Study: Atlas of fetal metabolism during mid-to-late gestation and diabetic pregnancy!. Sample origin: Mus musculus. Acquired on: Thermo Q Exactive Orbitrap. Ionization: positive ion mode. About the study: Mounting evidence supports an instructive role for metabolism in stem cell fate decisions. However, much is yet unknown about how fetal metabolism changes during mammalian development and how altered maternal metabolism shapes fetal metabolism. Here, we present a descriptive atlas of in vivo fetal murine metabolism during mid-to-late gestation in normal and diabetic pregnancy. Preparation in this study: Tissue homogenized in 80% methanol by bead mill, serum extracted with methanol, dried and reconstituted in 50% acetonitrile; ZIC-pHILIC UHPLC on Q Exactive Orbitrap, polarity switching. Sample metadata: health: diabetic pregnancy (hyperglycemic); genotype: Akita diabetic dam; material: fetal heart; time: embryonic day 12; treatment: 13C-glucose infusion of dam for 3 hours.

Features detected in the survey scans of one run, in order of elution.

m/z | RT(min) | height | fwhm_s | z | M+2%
526.7146 | 18.87 | 7.4e3 | 27 | - | -
235.1170 | 18.87 | 6.5e3 | 28 | - | -
282.8389 | 18.93 | 1.5e5 | 51 | - | -
122.9455 | 18.93 | 1.3e5 | 34 | - | -
344.8390 | 18.93 | 7.9e4 | 34 | - | -
202.8917 | 18.93 | 5.6e4 | 31 | - | -
306.8833 | 18.93 | 4.5e4 | 27 | - | -
322.8314 | 18.93 | 4.5e4 | 51 | - | -
244.8831 | 18.93 | 4.1e4 | 27 | - | -
80.9543 | 18.93 | 4.0e4 | 34 | - | -
628.7334 | 18.93 | 3.1e4 | 41 | 1 | 33
224.9122 | 18.93 | 3.0e4 | 55 | - | -
406.8393 | 18.93 | 2.3e4 | 27 | - | -
324.8549 | 18.93 | 1.8e4 | 79 | - | -
528.7773 | 18.93 | 1.7e4 | 48 | - | -
812.6708 | 18.93 | 1.4e4 | 31 | - | -
284.8754 | 18.93 | 1.3e4 | 38 | - | -
690.7325 | 18.93 | 1.3e4 | 41 | - | -
650.7144 | 18.93 | 1.2e4 | 24 | - | -
750.6715 | 18.93 | 1.2e4 | 34 | - | -
160.9077 | 18.93 | 1.1e4 | 31 | - | -
384.7928 | 18.93 | 1.1e4 | 58 | - | -
566.7330 | 18.93 | 1.1e4 | 55 | - | -
164.8974 | 18.93 | 1.1e4 | 24 | - | -
790.6890 | 18.93 | 1.0e4 | 38 | - | -
678.7089 | 18.93 | 1.0e4 | 24 | - | -
814.6688 | 18.93 | 7.1e3 | 14 | - | -
406.7748 | 18.93 | 6.4e3 | 38 | - | -
246.8813 | 18.93 | 6.0e3 | 17 | - | -
260.8570 | 18.98 | 1.5e5 | 27 | - | -
322.8572 | 18.98 | 8.3e4 | 27 | - | -
218.8654 | 18.98 | 6.1e4 | 31 | - | -
382.7949 | 18.98 | 4.4e4 | 54 | - | -
606.7515 | 18.98 | 4.3e4 | 58 | - | -
444.7950 | 18.98 | 4.2e4 | 51 | - | -
284.8370 | 18.98 | 3.2e4 | 61 | - | -
262.8551 | 18.98 | 3.1e4 | 27 | - | -
398.7693 | 18.98 | 3.0e4 | 55 | - | -
240.8859 | 18.98 | 2.4e4 | 61 | - | -
728.6891 | 18.98 | 2.3e4 | 41 | 1 | 61
506.7955 | 18.98 | 2.1e4 | 48 | - | -
362.8108 | 18.98 | 2.1e4 | 61 | - | -
608.7496 | 18.98 | 2.0e4 | 44 | - | -
462.7670 | 18.98 | 1.5e4 | 55 | - | -
94.9399 | 18.98 | 1.5e4 | 27 | - | -
176.9003 | 18.98 | 1.5e4 | 24 | - | -
143.9266 | 18.98 | 1.4e4 | 27 | - | -
176.8670 | 18.98 | 1.3e4 | 27 | - | -
666.6887 | 18.98 | 1.3e4 | 41 | - | -
482.7518 | 18.98 | 1.2e4 | 51 | - | -
222.9015 | 18.98 | 1.2e4 | 21 | - | -
466.7774 | 18.98 | 1.2e4 | 48 | - | -
240.8730 | 18.98 | 1.1e4 | 24 | - | -
912.6279 | 18.98 | 1.0e4 | 34 | - | -
176.8686 | 18.98 | 9.6e3 | 14 | - | -
278.0978 | 18.98 | 9.3e3 | 72 | - | -
340.8036 | 18.98 | 9.3e3 | 55 | - | -
686.6976 | 18.98 | 8.6e3 | 34 | - | -
717.6968 | 18.98 | 7.9e3 | 27 | - | -
708.7053 | 18.98 | 7.8e3 | 31 | - | -
930.6010 | 18.98 | 7.0e3 | 27 | - | -
710.7098 | 18.98 | 6.9e3 | 17 | - | -
242.8842 | 18.98 | 6.8e3 | 31 | - | -
508.7934 | 18.98 | 6.2e3 | 38 | - | -
276.8309 | 19.04 | 1.3e5 | 55 | - | -
298.8128 | 19.04 | 1.2e5 | 58 | - | -
360.8129 | 19.04 | 8.2e4 | 58 | - | -
232.8413 | 19.04 | 7.4e4 | 55 | - | -
338.8311 | 19.04 | 6.8e4 | 55 | - | -
140.9173 | 19.04 | 4.7e4 | 27 | - | -
238.8751 | 19.04 | 4.7e4 | 24 | - | -
232.0399 | 19.04 | 4.1e4 | 68 | - | -
460.7690 | 19.04 | 4.0e4 | 55 | - | -
300.8108 | 19.04 | 3.6e4 | 61 | - | -
278.8291 | 19.04 | 3.6e4 | 55 | - | -
89.0690 | 19.04 | 3.5e4 | 34 | - | -
644.7071 | 19.04 | 3.4e4 | 55 | 1 | 43
79.9902 | 19.04 | 3.2e4 | 27 | - | -
338.8052 | 19.04 | 3.1e4 | 61 | - | -
180.8712 | 19.04 | 3.0e4 | 24 | - | -
422.8132 | 19.04 | 2.9e4 | 58 | - | -
340.8290 | 19.04 | 2.4e4 | 68 | - | -
234.8395 | 19.04 | 2.2e4 | 55 | - | -
544.7515 | 19.04 | 2.2e4 | 58 | - | -
354.7789 | 19.04 | 2.0e4 | 55 | - | -
421.1724 | 19.04 | 1.9e4 | 68 | - | -
404.7770 | 19.04 | 1.8e4 | 61 | - | -
706.7063 | 19.04 | 1.6e4 | 44 | - | -
160.8779 | 19.04 | 1.6e4 | 34 | - | -
446.7932 | 19.04 | 1.2e4 | 65 | - | -
766.6440 | 19.04 | 1.0e4 | 48 | - | -
682.6618 | 19.04 | 9.6e3 | 48 | - | -
324.8293 | 19.04 | 9.4e3 | 61 | - | -
866.5994 | 19.04 | 9.0e3 | 41 | - | -
694.6827 | 19.04 | 8.9e3 | 27 | - | -
687.6972 | 19.04 | 8.8e3 | 17 | - | -
830.6434 | 19.04 | 8.3e3 | 34 | - | -
822.6372 | 19.04 | 8.1e3 | 41 | - | -
636.7185 | 19.04 | 7.5e3 | 31 | - | -
356.7772 | 19.04 | 7.5e3 | 37 | - | -
